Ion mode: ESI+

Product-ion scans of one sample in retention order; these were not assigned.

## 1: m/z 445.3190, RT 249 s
81.073 (32%) / 91.058 (73%) / 93.076 (62%) / 95.088 (35%) / 105.074 (100%) /
107.088 (38%) / 117.074 (32%) / 119.090 (47%) / 121.105 (24%) / 129.073 (23%) /
131.088 (66%) / 133.109 (27%) / 143.091 (55%) / 145.106 (91%) / 147.123 (29%) /
155.092 (27%) / 157.109 (52%) / 159.123 (37%) / 167.093 (23%) / 169.106 (41%) /
171.123 (34%) / 181.107 (26%) / 183.122 (49%) / 185.140 (30%) / 195.122 (26%) /
197.139 (22%) / 209.140 (27%) / 253.204 (21%)

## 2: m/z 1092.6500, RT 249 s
707.453 (8%) / 784.455 (4%) / 915.571 (6%) / 930.542 (3%) / 986.578 (3%) /
1028.649 (100%) / 1029.650 (40%) / 1030.666 (9%) / 1077.642 (5%) / 1092.654 (34%)

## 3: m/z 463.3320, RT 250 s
91.059 (65%) / 93.075 (52%) / 95.090 (49%) / 105.074 (55%) / 107.089 (43%) /
113.064 (26%) / 115.059 (31%) / 119.089 (35%) / 129.077 (25%) / 131.090 (62%) /
133.105 (36%) / 143.089 (56%) / 145.105 (100%) / 147.122 (37%) / 155.092 (46%) /
157.107 (49%) / 159.123 (35%) / 169.105 (55%) / 171.123 (24%) / 181.106 (37%) /
183.122 (60%) / 185.138 (45%) / 195.123 (46%) / 199.155 (29%) / 223.157 (27%) /
233.133 (28%) / 237.166 (27%) / 253.198 (24%)

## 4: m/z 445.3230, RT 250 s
79.057 (31%) / 91.058 (100%) / 93.075 (64%) / 95.090 (47%) / 105.074 (84%) /
107.091 (43%) / 117.075 (31%) / 119.089 (57%) / 128.067 (27%) / 129.075 (34%) /
131.092 (61%) / 133.105 (32%) / 141.077 (30%) / 143.091 (51%) / 145.106 (75%) /
155.090 (40%) / 157.108 (35%) / 159.121 (63%) / 169.108 (33%) / 171.121 (48%) /
181.105 (27%) / 183.123 (38%) / 197.142 (48%) / 209.142 (28%) / 219.122 (41%) /
223.155 (32%) / 237.171 (28%) / 347.826 (30%)

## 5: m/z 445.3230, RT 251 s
79.058 (28%) / 91.060 (53%) / 93.076 (30%) / 95.087 (59%) / 105.073 (61%) /
107.091 (47%) / 119.089 (64%) / 129.075 (24%) / 131.091 (65%) / 133.106 (46%) /
143.090 (46%) / 145.105 (96%) / 147.120 (26%) / 155.094 (33%) / 157.105 (54%) /
159.123 (28%) / 169.107 (36%) / 171.122 (26%) / 173.143 (31%) / 181.103 (31%) /
183.122 (100%) / 185.140 (52%) / 195.126 (25%) / 199.151 (28%) / 209.143 (27%) /
221.140 (31%) / 225.172 (29%) / 445.318 (25%)

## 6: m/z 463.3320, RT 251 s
79.059 (50%) / 81.072 (27%) / 91.057 (66%) / 93.075 (40%) / 95.090 (55%) /
105.075 (100%) / 107.089 (89%) / 109.069 (24%) / 117.075 (57%) / 119.092 (74%) /
131.091 (47%) / 133.107 (54%) / 143.090 (40%) / 145.107 (97%) / 155.092 (30%) /
156.096 (26%) / 157.104 (57%) / 159.120 (56%) / 169.104 (25%) / 171.124 (57%) /
173.136 (51%) / 183.121 (69%) / 185.138 (53%) / 195.123 (60%) / 197.139 (41%) /
199.153 (26%) / 237.173 (23%) / 307.251 (36%)

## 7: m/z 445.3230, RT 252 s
77.044 (23%) / 79.057 (22%) / 91.059 (48%) / 93.075 (62%) / 105.075 (100%) /
107.092 (27%) / 117.073 (58%) / 119.090 (64%) / 129.074 (41%) / 131.091 (42%) /
133.105 (50%) / 135.121 (31%) / 142.081 (27%) / 143.091 (45%) / 145.107 (74%) /
155.092 (33%) / 157.104 (31%) / 169.108 (35%) / 181.109 (24%) / 183.124 (52%) /
185.136 (25%) / 195.124 (46%) / 196.125 (34%) / 197.140 (52%) / 199.157 (25%) /
209.140 (28%) / 211.156 (31%) / 223.156 (28%)

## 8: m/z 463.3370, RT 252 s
81.074 (27%) / 91.059 (40%) / 93.074 (53%) / 95.089 (47%) / 105.077 (52%) /
107.089 (55%) / 109.107 (38%) / 117.077 (31%) / 119.092 (66%) / 129.073 (31%) /
131.092 (50%) / 133.105 (84%) / 135.118 (34%) / 143.092 (60%) / 145.107 (100%) /
155.093 (34%) / 157.104 (61%) / 159.124 (48%) / 169.107 (38%) / 171.123 (59%) /
181.110 (30%) / 183.124 (80%) / 185.140 (51%) / 195.125 (46%) / 197.138 (59%) /
209.140 (28%) / 225.173 (39%) / 307.250 (30%)

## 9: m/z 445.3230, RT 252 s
91.059 (81%) / 93.074 (67%) / 95.091 (28%) / 105.075 (100%) / 107.089 (64%) /
117.071 (27%) / 119.087 (65%) / 129.075 (30%) / 131.093 (74%) / 133.104 (53%) /
143.090 (76%) / 145.106 (95%) / 147.124 (34%) / 155.087 (53%) / 157.106 (50%) /
159.123 (48%) / 169.106 (36%) / 171.124 (44%) / 181.104 (26%) / 182.114 (34%) /
183.123 (79%) / 195.121 (38%) / 196.127 (36%) / 197.139 (60%) / 199.153 (28%) /
209.139 (30%) / 223.158 (32%) / 347.824 (34%)

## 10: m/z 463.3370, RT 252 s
91.060 (70%) / 93.074 (75%) / 95.090 (69%) / 105.074 (89%) / 107.090 (80%) /
117.077 (54%) / 119.090 (81%) / 129.074 (54%) / 131.092 (72%) / 133.107 (99%) /
141.067 (75%) / 143.090 (100%) / 145.108 (98%) / 157.104 (97%) / 159.123 (55%) /
169.106 (68%) / 171.120 (62%) / 181.108 (77%) / 183.122 (74%) / 185.133 (42%) /
195.125 (89%) / 197.138 (47%) / 199.155 (44%) / 209.146 (43%) / 211.153 (40%) /
223.153 (48%) / 225.163 (68%) / 235.151 (42%)

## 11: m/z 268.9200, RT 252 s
83.091 (17%) / 92.063 (14%) / 93.070 (19%) / 95.094 (15%) / 104.058 (15%) /
105.071 (17%) / 109.092 (24%) / 119.097 (14%) / 129.081 (27%) / 130.070 (100%) /
142.072 (18%) / 151.047 (33%) / 154.986 (15%) / 164.004 (14%) / 164.936 (19%) /
179.091 (14%) / 197.099 (14%) / 210.945 (19%) / 228.102 (40%) / 229.142 (16%) /
242.095 (21%)

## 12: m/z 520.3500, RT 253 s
132.092 (1%) / 137.074 (30%) / 147.124 (2%) / 153.021 (2%) / 168.097 (2%) /
186.095 (2%) / 186.126 (2%) / 194.048 (2%) / 211.069 (2%) / 218.058 (1%) /
248.101 (6%) / 254.193 (3%) / 266.124 (3%) / 290.122 (8%) / 308.132 (6%) /
359.192 (1%) / 378.266 (4%) / 378.285 (2%) / 378.300 (3%) / 380.274 (1%) /
380.322 (1%) / 383.970 (1%) / 405.208 (3%) / 406.270 (6%) / 439.321 (1%) /
485.339 (2%) / 503.341 (4%) / 520.347 (100%)

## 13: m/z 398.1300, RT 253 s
83.090 (5%) / 139.968 (3%) / 140.975 (6%) / 141.984 (3%) / 142.976 (4%) /
167.967 (4%) / 168.970 (5%) / 169.975 (15%) / 180.994 (10%) / 182.002 (6%) /
208.990 (23%) / 209.999 (19%) / 211.004 (22%) / 213.953 (5%) / 223.007 (67%) /
224.020 (3%) / 225.008 (5%) / 236.997 (3%) / 237.025 (19%) / 238.031 (7%) /
251.040 (18%) / 265.089 (6%) / 293.088 (100%) / 294.089 (10%) / 295.083 (4%) /
296.303 (6%) / 306.120 (4%) / 311.096 (7%)

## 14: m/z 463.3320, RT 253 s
81.073 (37%) / 91.059 (33%) / 93.075 (40%) / 95.091 (65%) / 105.075 (71%) /
107.088 (30%) / 119.090 (62%) / 121.107 (35%) / 131.090 (63%) / 133.106 (33%) /
141.073 (32%) / 143.091 (55%) / 145.106 (100%) / 147.121 (44%) / 155.089 (41%) /
156.099 (27%) / 157.104 (76%) / 159.122 (41%) / 169.106 (36%) / 171.125 (40%) /
173.136 (26%) / 181.109 (41%) / 183.120 (49%) / 185.140 (59%) / 187.153 (29%) /
195.124 (50%) / 197.140 (52%) / 211.156 (33%)

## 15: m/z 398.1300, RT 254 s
83.090 (4%) / 98.010 (6%) / 137.020 (3%) / 140.974 (5%) / 141.984 (5%) /
167.963 (3%) / 169.978 (10%) / 180.999 (9%) / 182.000 (5%) / 208.990 (25%) /
209.999 (25%) / 211.003 (22%) / 223.007 (48%) / 224.008 (6%) / 225.000 (4%) /
237.024 (17%) / 238.027 (3%) / 239.017 (3%) / 251.040 (20%) / 265.095 (4%) /
293.086 (100%) / 294.089 (16%) / 295.089 (8%) / 296.301 (4%) / 306.121 (8%) /
311.096 (8%)

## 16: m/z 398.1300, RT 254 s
83.090 (5%) / 140.976 (7%) / 141.983 (8%) / 165.008 (3%) / 167.964 (5%) /
168.970 (3%) / 169.976 (10%) / 179.988 (4%) / 180.995 (10%) / 182.004 (7%) /
208.990 (26%) / 209.998 (14%) / 211.006 (16%) / 223.008 (60%) / 224.017 (3%) /
225.009 (5%) / 237.026 (14%) / 238.025 (4%) / 251.038 (15%) / 252.036 (4%) /
259.096 (5%) / 293.087 (100%) / 294.090 (10%) / 295.088 (4%) / 306.118 (5%) /
311.100 (5%) / 334.109 (3%)

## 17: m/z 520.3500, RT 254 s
86.105 (1%) / 101.084 (1%) / 125.027 (1%) / 137.072 (29%) / 138.077 (2%) /
147.115 (1%) / 152.036 (3%) / 154.110 (1%) / 192.096 (1%) / 196.125 (1%) /
205.108 (1%) / 249.093 (1%) / 263.164 (1%) / 290.121 (4%) / 291.119 (1%) /
294.779 (1%) / 308.131 (9%) / 309.137 (1%) / 373.753 (1%) / 378.261 (4%) /
379.264 (1%) / 398.786 (1%) / 406.264 (4%) / 424.297 (1%) / 425.783 (1%) /
502.328 (2%) / 512.249 (1%) / 520.350 (100%)

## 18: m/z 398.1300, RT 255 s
98.011 (6%) / 123.002 (4%) / 139.968 (5%) / 140.974 (5%) / 167.966 (4%) /
169.978 (10%) / 179.988 (7%) / 180.997 (10%) / 182.000 (7%) / 208.991 (26%) /
209.996 (35%) / 211.006 (18%) / 223.007 (77%) / 224.009 (10%) / 224.025 (4%) /
225.002 (8%) / 237.024 (18%) / 239.010 (4%) / 251.031 (16%) / 252.038 (3%) /
259.095 (4%) / 265.092 (6%) / 293.087 (100%) / 294.092 (15%) / 295.087 (7%) /
296.305 (4%) / 307.132 (5%) / 311.092 (6%)

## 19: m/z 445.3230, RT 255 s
79.058 (35%) / 91.059 (81%) / 93.066 (27%) / 93.076 (48%) / 95.090 (36%) /
105.075 (95%) / 107.091 (71%) / 117.072 (41%) / 119.089 (100%) / 129.076 (40%) /
131.092 (89%) / 133.109 (54%) / 141.073 (31%) / 143.092 (60%) / 145.107 (96%) /
155.090 (43%) / 157.105 (57%) / 159.124 (45%) / 169.107 (44%) / 171.121 (35%) /
183.122 (47%) / 195.125 (40%) / 197.138 (46%) / 221.141 (57%) / 223.154 (28%) /
235.153 (30%) / 237.171 (31%) / 347.830 (29%)

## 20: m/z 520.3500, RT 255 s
137.074 (34%) / 138.078 (1%) / 152.037 (2%) / 153.010 (1%) / 168.081 (2%) /
171.119 (1%) / 194.050 (3%) / 248.111 (3%) / 249.103 (1%) / 266.121 (2%) /
290.124 (8%) / 308.132 (13%) / 309.137 (1%) / 378.270 (5%) / 406.264 (4%) /
407.272 (1%) / 502.328 (2%) / 520.349 (100%)

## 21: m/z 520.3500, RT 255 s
137.074 (30%) / 138.077 (2%) / 147.059 (1%) / 248.105 (3%) / 266.124 (2%) /
267.125 (1%) / 290.122 (6%) / 291.125 (1%) / 308.129 (14%) / 309.133 (3%) /
378.270 (4%) / 406.268 (3%) / 502.334 (1%) / 520.348 (100%)

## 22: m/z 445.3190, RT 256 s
91.058 (74%) / 93.075 (51%) / 95.090 (48%) / 105.075 (88%) / 107.091 (48%) /
117.075 (53%) / 119.090 (80%) / 121.105 (37%) / 131.090 (67%) / 133.104 (47%) /
142.082 (32%) / 143.092 (59%) / 145.107 (100%) / 147.125 (39%) / 155.092 (31%) /
157.106 (29%) / 169.105 (30%) / 171.123 (59%) / 181.106 (34%) / 183.124 (93%) /
185.141 (33%) / 193.104 (30%) / 195.122 (62%) / 197.137 (34%) / 207.125 (33%) /
209.140 (36%) / 211.154 (29%) / 235.157 (28%)

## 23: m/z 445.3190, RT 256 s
79.059 (32%) / 91.058 (44%) / 93.075 (94%) / 95.088 (46%) / 105.074 (77%) /
107.088 (58%) / 117.075 (52%) / 119.089 (86%) / 121.104 (24%) / 129.075 (32%) /
131.090 (58%) / 133.105 (60%) / 143.092 (56%) / 145.106 (100%) / 146.114 (34%) /
155.090 (31%) / 157.106 (38%) / 159.123 (49%) / 169.106 (36%) / 171.124 (39%) /
181.110 (55%) / 183.124 (38%) / 185.139 (66%) / 195.125 (46%) / 197.139 (35%) /
207.124 (23%) / 209.136 (28%) / 223.156 (25%)

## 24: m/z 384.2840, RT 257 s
69.076 (5%) / 79.056 (4%) / 84.048 (100%) / 85.107 (3%) / 93.073 (7%) /
97.104 (5%) / 102.059 (31%) / 107.086 (5%) / 117.075 (11%) / 121.106 (9%) /
126.101 (6%) / 128.065 (5%) / 129.077 (4%) / 130.055 (54%) / 132.092 (5%) /
135.128 (3%) / 148.067 (14%) / 155.010 (3%) / 158.066 (3%) / 181.069 (4%) /
217.090 (3%) / 244.141 (3%) / 258.904 (5%) / 269.851 (11%) / 270.849 (5%) /
274.038 (4%) / 287.861 (11%) / 324.101 (3%)

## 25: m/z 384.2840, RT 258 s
79.057 (4%) / 81.072 (9%) / 84.048 (100%) / 85.032 (6%) / 93.074 (7%) /
97.067 (7%) / 97.106 (12%) / 102.060 (23%) / 103.065 (7%) / 105.076 (5%) /
106.086 (4%) / 107.090 (11%) / 129.072 (13%) / 130.054 (50%) / 148.066 (18%) /
179.090 (4%) / 195.040 (4%) / 215.264 (6%) / 225.170 (4%) / 249.096 (5%) /
258.914 (8%) / 269.844 (6%) / 278.252 (5%) / 287.196 (6%) / 287.851 (6%) /
287.867 (19%) / 289.846 (10%) / 325.167 (4%)

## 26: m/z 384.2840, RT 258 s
67.059 (8%) / 81.070 (30%) / 83.090 (12%) / 84.049 (100%) / 91.058 (12%) /
93.075 (19%) / 97.106 (19%) / 102.056 (32%) / 117.072 (7%) / 121.101 (9%) /
128.066 (9%) / 129.065 (6%) / 130.056 (65%) / 145.071 (10%) / 148.067 (12%) /
154.004 (10%) / 155.097 (8%) / 161.076 (8%) / 167.091 (13%) / 168.009 (7%) /
169.106 (9%) / 197.138 (8%) / 229.872 (8%) / 284.848 (18%) / 285.866 (8%) /
287.869 (14%) / 289.847 (11%) / 348.095 (6%)

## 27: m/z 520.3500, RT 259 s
137.074 (43%) / 138.076 (3%) / 194.050 (1%) / 248.108 (3%) / 249.088 (1%) /
266.117 (1%) / 290.121 (4%) / 308.132 (11%) / 309.134 (2%) / 378.272 (5%) /
406.271 (4%) / 520.351 (100%)

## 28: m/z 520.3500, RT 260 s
137.074 (31%) / 138.074 (1%) / 147.057 (1%) / 248.105 (2%) / 249.092 (1%) /
266.116 (2%) / 290.119 (4%) / 308.129 (13%) / 378.272 (3%) / 379.278 (1%) /
406.266 (6%) / 520.348 (100%)

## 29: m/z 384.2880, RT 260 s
79.056 (5%) / 81.074 (5%) / 84.049 (100%) / 84.092 (8%) / 95.090 (5%) /
96.050 (3%) / 97.107 (8%) / 102.060 (31%) / 107.087 (8%) / 117.072 (9%) /
130.054 (61%) / 148.065 (13%) / 149.130 (7%) / 156.082 (6%) / 166.077 (6%) /
183.126 (6%) / 191.088 (4%) / 229.882 (6%) / 238.131 (10%) / 249.171 (4%) /
270.855 (6%) / 276.921 (10%) / 287.859 (10%) / 289.851 (13%) / 300.896 (7%) /
308.958 (7%) / 356.243 (8%) / 367.090 (12%)

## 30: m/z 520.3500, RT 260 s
137.074 (46%) / 194.050 (2%) / 266.122 (3%) / 290.120 (5%) / 291.118 (2%) /
308.130 (11%) / 378.271 (5%) / 406.273 (5%) / 502.311 (1%) / 520.350 (100%)

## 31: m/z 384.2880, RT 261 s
79.058 (9%) / 81.072 (5%) / 83.092 (8%) / 84.049 (100%) / 91.060 (8%) /
93.075 (20%) / 97.106 (13%) / 102.060 (25%) / 107.091 (7%) / 130.054 (40%) /
139.113 (6%) / 145.103 (5%) / 148.069 (10%) / 153.078 (7%) / 180.098 (5%) /
181.111 (6%) / 193.064 (4%) / 196.173 (4%) / 205.193 (9%) / 209.878 (10%) /
229.036 (4%) / 248.167 (4%) / 258.902 (8%) / 258.919 (4%) / 261.109 (4%) /
280.043 (5%) / 287.867 (18%) / 289.850 (15%)

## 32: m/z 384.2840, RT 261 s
77.043 (6%) / 81.076 (11%) / 84.049 (100%) / 85.034 (10%) / 93.076 (14%) /
95.089 (19%) / 97.105 (10%) / 102.058 (28%) / 105.073 (9%) / 107.092 (9%) /
127.060 (8%) / 130.055 (60%) / 131.077 (8%) / 133.107 (10%) / 135.113 (7%) /
145.106 (5%) / 148.051 (22%) / 148.066 (23%) / 157.108 (5%) / 159.127 (5%) /
169.103 (5%) / 180.097 (5%) / 229.883 (5%) / 258.897 (15%) / 269.852 (8%) /
270.856 (5%) / 287.862 (23%) / 289.857 (7%)

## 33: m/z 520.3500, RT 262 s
137.074 (58%) / 138.077 (3%) / 194.051 (2%) / 248.107 (2%) / 290.117 (5%) /
308.132 (9%) / 378.271 (6%) / 406.269 (7%) / 407.269 (2%) / 520.350 (100%)

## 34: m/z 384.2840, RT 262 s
69.074 (8%) / 79.058 (6%) / 81.070 (4%) / 84.049 (100%) / 84.075 (4%) /
85.043 (3%) / 91.051 (4%) / 102.059 (54%) / 105.074 (4%) / 107.053 (4%) /
107.091 (9%) / 109.101 (5%) / 117.073 (7%) / 130.056 (63%) / 133.090 (4%) /
135.126 (6%) / 148.066 (20%) / 153.069 (4%) / 153.077 (4%) / 153.085 (3%) /
161.126 (4%) / 190.139 (13%) / 214.098 (4%) / 226.055 (3%) / 263.188 (4%) /
269.837 (3%) / 270.858 (4%) / 287.854 (14%)

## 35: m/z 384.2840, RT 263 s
79.058 (10%) / 80.059 (3%) / 84.048 (100%) / 86.101 (18%) / 91.056 (17%) /
97.070 (5%) / 102.062 (25%) / 107.088 (7%) / 111.091 (7%) / 115.060 (5%) /
117.075 (3%) / 121.035 (7%) / 121.103 (11%) / 130.054 (32%) / 131.092 (8%) /
132.058 (4%) / 141.047 (6%) / 144.085 (13%) / 148.067 (12%) / 153.068 (6%) /
169.075 (3%) / 241.167 (8%) / 244.835 (11%) / 252.161 (4%) / 266.181 (3%) /
285.855 (3%) / 287.864 (10%) / 289.844 (16%)

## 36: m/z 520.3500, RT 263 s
137.074 (61%) / 147.057 (2%) / 248.111 (2%) / 290.121 (5%) / 308.132 (8%) /
378.270 (8%) / 406.268 (6%) / 520.350 (100%)

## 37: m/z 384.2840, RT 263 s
79.058 (3%) / 84.047 (100%) / 84.086 (4%) / 85.046 (5%) / 86.100 (8%) /
91.059 (7%) / 93.076 (5%) / 97.105 (4%) / 102.060 (18%) / 105.075 (5%) /
115.061 (4%) / 116.067 (7%) / 129.070 (5%) / 130.055 (36%) / 148.066 (7%) /
149.026 (3%) / 149.143 (4%) / 211.876 (3%) / 241.162 (4%) / 258.084 (4%) /
287.857 (15%) / 289.846 (3%)

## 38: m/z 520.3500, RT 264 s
137.073 (51%) / 138.081 (2%) / 152.038 (2%) / 194.047 (3%) / 266.119 (3%) /
290.122 (8%) / 292.114 (2%) / 308.129 (9%) / 378.258 (3%) / 378.282 (2%) /
406.266 (4%) / 520.348 (100%)

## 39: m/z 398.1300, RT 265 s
140.976 (3%) / 141.981 (6%) / 167.963 (7%) / 168.967 (5%) / 169.978 (10%) /
179.988 (3%) / 180.995 (6%) / 182.002 (8%) / 208.990 (29%) / 209.998 (37%) /
211.004 (16%) / 212.000 (4%) / 223.007 (45%) / 224.009 (5%) / 225.005 (4%) /
237.022 (13%) / 251.038 (11%) / 293.087 (100%) / 294.089 (17%) / 295.086 (8%) /
311.098 (4%)

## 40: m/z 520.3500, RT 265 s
85.105 (2%) / 93.067 (2%) / 135.088 (2%) / 137.074 (51%) / 138.078 (4%) /
147.052 (3%) / 150.098 (2%) / 171.114 (2%) / 180.066 (2%) / 181.090 (2%) /
194.048 (5%) / 211.991 (2%) / 248.116 (2%) / 266.113 (5%) / 266.264 (2%) /
267.123 (2%) / 290.119 (4%) / 300.180 (2%) / 308.130 (15%) / 370.117 (2%) /
376.088 (2%) / 378.270 (4%) / 406.268 (16%) / 407.266 (4%) / 460.327 (3%) /
477.491 (2%) / 503.320 (2%) / 520.351 (100%)

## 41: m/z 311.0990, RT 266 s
140.975 (3%) / 167.963 (3%) / 192.880 (5%) / 208.990 (7%) / 209.880 (100%) /
210.000 (7%) / 210.880 (44%) / 211.878 (14%) / 212.874 (3%) / 213.874 (3%) /
227.891 (19%) / 228.894 (14%) / 229.894 (4%) / 245.903 (7%) / 250.907 (7%) /
252.041 (3%) / 265.091 (3%)

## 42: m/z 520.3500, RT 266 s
131.091 (2%) / 137.075 (64%) / 138.076 (4%) / 174.113 (2%) / 194.050 (2%) /
266.123 (3%) / 267.171 (2%) / 290.114 (2%) / 290.198 (2%) / 292.312 (3%) /
308.134 (10%) / 378.273 (11%) / 406.272 (11%) / 407.281 (4%) / 478.208 (3%) /
503.369 (4%) / 520.352 (100%)

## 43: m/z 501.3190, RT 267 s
270.024 (11%) / 271.037 (9%) / 271.049 (6%) / 271.924 (11%) / 273.037 (14%) /
286.933 (8%) / 310.936 (6%) / 314.958 (8%) / 328.990 (6%) / 329.022 (8%) /
354.023 (12%) / 357.014 (6%) / 359.022 (11%) / 372.043 (27%) / 373.020 (99%) /
374.029 (26%) / 375.021 (33%) / 376.024 (11%) / 384.038 (15%) / 386.054 (11%) /
396.043 (10%) / 397.046 (6%) / 398.050 (52%) / 399.052 (11%) / 400.052 (18%) /
407.796 (6%) / 425.791 (9%) / 501.318 (100%)

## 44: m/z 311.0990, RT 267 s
180.011 (3%) / 208.990 (5%) / 209.881 (100%) / 210.003 (9%) / 210.883 (43%) /
210.928 (4%) / 211.881 (19%) / 223.005 (5%) / 227.890 (31%) / 228.891 (6%) /
229.898 (3%) / 250.910 (6%) / 251.903 (4%) / 278.893 (3%)

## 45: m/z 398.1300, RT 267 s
98.010 (4%) / 141.983 (7%) / 167.965 (4%) / 168.972 (4%) / 169.979 (10%) /
180.995 (7%) / 182.002 (7%) / 208.991 (26%) / 209.999 (32%) / 211.004 (18%) /
211.998 (5%) / 223.007 (50%) / 224.008 (7%) / 237.024 (10%) / 251.039 (9%) /
293.087 (100%) / 294.091 (11%) / 295.081 (5%) / 306.118 (4%) / 311.099 (7%) /
334.116 (3%)

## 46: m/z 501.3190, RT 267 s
146.915 (6%) / 268.911 (9%) / 271.041 (16%) / 273.031 (6%) / 284.970 (7%) /
286.929 (6%) / 307.935 (8%) / 310.933 (7%) / 312.945 (8%) / 315.966 (8%) /
321.171 (6%) / 329.025 (9%) / 329.998 (6%) / 357.038 (9%) / 373.022 (100%) /
374.022 (20%) / 374.041 (7%) / 375.023 (37%) / 376.017 (6%) / 396.042 (9%) /
398.033 (14%) / 398.054 (11%) / 398.070 (6%) / 399.047 (12%) / 400.045 (11%) /
425.806 (6%) / 426.810 (6%) / 501.317 (58%)

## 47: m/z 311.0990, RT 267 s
98.012 (3%) / 192.879 (7%) / 208.990 (5%) / 209.882 (100%) / 210.882 (37%) /
211.857 (4%) / 211.868 (8%) / 211.879 (8%) / 211.888 (5%) / 212.881 (7%) /
223.009 (3%) / 227.892 (28%) / 228.894 (8%) / 229.902 (5%)

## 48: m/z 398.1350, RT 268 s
141.983 (8%) / 167.963 (4%) / 168.970 (5%) / 169.978 (9%) / 180.995 (6%) /
182.002 (4%) / 208.991 (22%) / 209.997 (30%) / 211.005 (14%) / 223.006 (43%) /
224.012 (5%) / 224.997 (3%) / 237.021 (12%) / 251.038 (13%) / 293.086 (100%) /
294.088 (13%) / 295.085 (6%) / 306.116 (3%) / 311.099 (5%)

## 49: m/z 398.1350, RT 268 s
98.011 (4%) / 141.984 (4%) / 167.961 (6%) / 168.972 (4%) / 169.980 (10%) /
179.989 (4%) / 180.995 (9%) / 182.002 (8%) / 208.992 (21%) / 209.999 (40%) /
211.006 (19%) / 212.002 (4%) / 223.007 (51%) / 224.011 (5%) / 237.023 (13%) /
251.038 (18%) / 293.087 (100%) / 294.090 (19%) / 295.086 (6%) / 306.119 (6%) /
311.093 (5%)

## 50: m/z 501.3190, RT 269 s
133.106 (8%) / 137.019 (10%) / 145.063 (29%) / 153.058 (9%) / 185.050 (8%) /
233.914 (14%) / 243.002 (13%) / 271.040 (25%) / 273.047 (16%) / 289.915 (7%) /
310.940 (8%) / 328.945 (7%) / 329.026 (20%) / 357.029 (14%) / 372.033 (17%) /
373.019 (100%) / 374.011 (8%) / 374.030 (42%) / 375.014 (24%) / 384.034 (12%) /
391.438 (40%) / 396.035 (13%) / 398.043 (41%) / 400.037 (13%) / 400.064 (16%) /
427.793 (8%) / 432.044 (10%) / 501.325 (35%)

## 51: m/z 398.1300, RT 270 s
121.100 (3%) / 141.979 (5%) / 167.959 (7%) / 168.969 (5%) / 169.981 (10%) /
179.990 (3%) / 180.992 (8%) / 182.002 (6%) / 208.990 (27%) / 209.999 (33%) /
211.003 (18%) / 211.994 (4%) / 223.007 (45%) / 224.008 (6%) / 225.009 (6%) /
237.024 (7%) / 251.042 (10%) / 293.088 (100%) / 294.090 (9%) / 295.087 (8%) /
306.121 (5%) / 311.101 (4%)
